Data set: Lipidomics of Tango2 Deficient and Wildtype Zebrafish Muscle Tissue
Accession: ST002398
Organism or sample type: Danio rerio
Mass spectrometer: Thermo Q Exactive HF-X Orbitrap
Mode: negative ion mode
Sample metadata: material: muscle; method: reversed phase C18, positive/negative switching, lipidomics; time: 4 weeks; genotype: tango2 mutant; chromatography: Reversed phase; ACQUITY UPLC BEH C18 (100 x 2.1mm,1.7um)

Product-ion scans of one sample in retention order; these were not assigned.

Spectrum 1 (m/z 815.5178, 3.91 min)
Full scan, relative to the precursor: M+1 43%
#MZ INTENSITY
169.1583 346
217.7733 952
217.8005 999
230.9322 310
275.9189 311
301.2186 925
388.0981 350
522.2523 350
652.1586 325
815.5177 958

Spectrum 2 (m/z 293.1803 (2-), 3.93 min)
#MZ INTENSITY
60.7753 15
96.9591 502
193.1590 11
215.7006 82
252.9864 31
272.9960 23
293.1798 999

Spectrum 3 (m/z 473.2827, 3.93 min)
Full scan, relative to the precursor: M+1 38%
#MZ INTENSITY
57.9925 18
160.8415 23
172.9309 17
205.1590 29
218.1293 47
218.1554 46
392.9825 17
421.6818 17
473.2834 999

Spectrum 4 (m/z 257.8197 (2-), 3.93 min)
#MZ INTENSITY
218.1826 27
219.8455 480
221.8425 999
257.8201 26

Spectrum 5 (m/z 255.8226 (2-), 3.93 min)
#MZ INTENSITY
215.9620 26
217.8499 20
219.8455 999

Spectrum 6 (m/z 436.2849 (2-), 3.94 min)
#MZ INTENSITY
60.7423 45
78.9581 282
140.0111 236
158.8462 999
158.9499 51
160.8407 39
196.0378 353
215.9512 249
239.2380 226
436.2832 455

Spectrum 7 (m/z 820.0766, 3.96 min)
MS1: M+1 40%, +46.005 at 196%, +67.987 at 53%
#MZ INTENSITY
130.1072 174
170.0230 158
219.1214 679
264.3323 144
368.9188 173
601.8741 163
820.0716 999

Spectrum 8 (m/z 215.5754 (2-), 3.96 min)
#MZ INTENSITY
125.8725 999
126.8804 80
157.8625 277
159.0422 29
166.9921 42
170.8702 40
182.8594 33
194.9870 74
195.0071 29
219.1157 54

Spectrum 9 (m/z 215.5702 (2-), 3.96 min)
#MZ INTENSITY
122.8933 25
125.8724 999
126.8804 75
128.9953 26
157.8625 260
166.9928 50
170.8707 35
182.8601 33
194.9873 88
219.1148 49

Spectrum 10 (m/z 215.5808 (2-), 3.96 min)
#MZ INTENSITY
116.9951 27
122.8936 31
125.8725 999
126.8802 81
157.8626 270
166.9922 63
170.8708 34
182.8597 46
194.9878 77
219.0947 37

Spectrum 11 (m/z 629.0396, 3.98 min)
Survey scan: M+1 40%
#MZ INTENSITY
51.0672 16
68.0896 15
101.0886 15
301.7044 32
429.9952 16
543.0768 16
609.0396 33
629.0389 999

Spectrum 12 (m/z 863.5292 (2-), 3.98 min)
#MZ INTENSITY
215.8699 999
301.6612 178
435.0192 417
475.0318 121
580.0486 146
629.0423 119
650.0611 146

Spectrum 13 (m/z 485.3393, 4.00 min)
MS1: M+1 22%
#MZ INTENSITY
60.9219 39
78.9581 57
96.9593 22
140.0115 35
196.0377 105
214.0478 26
288.2932 999

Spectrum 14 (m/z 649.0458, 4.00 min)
#MZ INTENSITY
213.0136 31
219.0961 27
219.1205 33
347.0133 19
367.0206 17
387.0259 21
435.0239 228
580.0579 18
629.0408 39
649.0464 999

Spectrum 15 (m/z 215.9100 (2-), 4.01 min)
#MZ INTENSITY
122.8930 25
125.8725 999
126.8808 70
157.8627 274
170.8704 36
219.1112 42

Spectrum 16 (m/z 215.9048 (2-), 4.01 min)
#MZ INTENSITY
60.5670 21
125.8725 999
126.8803 74
157.8625 267
170.8705 32
219.1048 42

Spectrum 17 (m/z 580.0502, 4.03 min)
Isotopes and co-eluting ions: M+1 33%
#MZ INTENSITY
221.9285 8
242.8246 8
295.2666 11
301.7017 15
308.8622 7
367.0353 73
491.0467 20
559.0359 23
560.0396 23
580.0501 999

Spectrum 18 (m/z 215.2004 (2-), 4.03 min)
#MZ INTENSITY
122.8933 36
125.8724 999
126.8800 80
128.9952 39
157.8625 271
166.9923 85
182.8598 118
194.9881 173
195.0068 34
219.1296 62

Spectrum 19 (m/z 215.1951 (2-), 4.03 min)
#MZ INTENSITY
122.8937 39
125.8725 999
126.8803 61
128.9955 40
157.8626 274
166.9928 82
182.8594 85
194.9879 135
195.0072 37
219.1255 54

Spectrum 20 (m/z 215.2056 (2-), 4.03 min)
#MZ INTENSITY
122.8935 39
125.8725 999
126.8802 90
128.9954 44
157.8626 312
166.9922 79
182.8588 92
194.9876 160
195.0068 41
219.1143 66

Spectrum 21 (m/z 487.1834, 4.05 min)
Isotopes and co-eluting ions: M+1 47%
#MZ INTENSITY
73.0397 807
85.0397 80
160.8422 103
173.0577 86
259.1066 999
289.2982 102
301.1182 46
301.7041 75
391.6826 47
487.1825 668

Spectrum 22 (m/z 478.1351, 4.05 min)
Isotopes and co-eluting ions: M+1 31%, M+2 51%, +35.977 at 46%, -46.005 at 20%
#MZ INTENSITY
125.8725 543
126.8802 217
155.8837 56
157.8626 128
162.8397 51
168.8912 66
219.1116 145
281.2489 309
369.0884 86
405.1064 999

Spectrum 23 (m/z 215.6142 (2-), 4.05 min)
#MZ INTENSITY
122.8936 25
125.8725 999
126.8804 76
157.8627 254
159.0424 23
166.9927 54
170.8705 43
182.8590 29
194.9873 72
195.0058 22

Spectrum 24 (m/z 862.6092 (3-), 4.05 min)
#MZ INTENSITY
301.6546 902
701.4204 999

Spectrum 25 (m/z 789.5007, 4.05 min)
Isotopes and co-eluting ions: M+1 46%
#MZ INTENSITY
60.9184 281
137.9436 114
274.8337 121
275.2029 999
343.9496 109
352.2675 112
701.4619 193
789.4990 846

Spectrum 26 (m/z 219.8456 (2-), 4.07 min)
#MZ INTENSITY
129.8665 17
160.8417 162
161.8562 6
184.8763 13
201.8346 14
201.8799 12
202.8869 19
219.8455 999

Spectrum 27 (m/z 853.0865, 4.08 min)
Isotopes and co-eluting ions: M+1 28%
#MZ INTENSITY
213.0145 300
218.9430 903
341.2249 219
356.7058 199
429.2015 199
468.7568 234
490.1376 209
577.4193 210
621.8748 198
853.0860 999

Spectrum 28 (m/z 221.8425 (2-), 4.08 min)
#MZ INTENSITY
154.9919 9
162.8386 220
176.8365 17
186.8734 9
202.8864 7
203.8315 25
203.8762 6
204.8837 9
215.0931 42
221.8425 999

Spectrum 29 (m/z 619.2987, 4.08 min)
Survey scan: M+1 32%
#MZ INTENSITY
78.9582 454
122.9366 55
205.1596 63
215.7801 297
215.8064 313
267.1170 163
324.8903 59
351.1734 601
619.2972 999

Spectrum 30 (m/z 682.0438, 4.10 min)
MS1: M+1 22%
#MZ INTENSITY
143.0112 183
213.0145 376
215.9952 455
229.0099 71
239.0119 68
365.2391 40
453.0338 999
530.9996 41
650.0572 125
682.0439 475
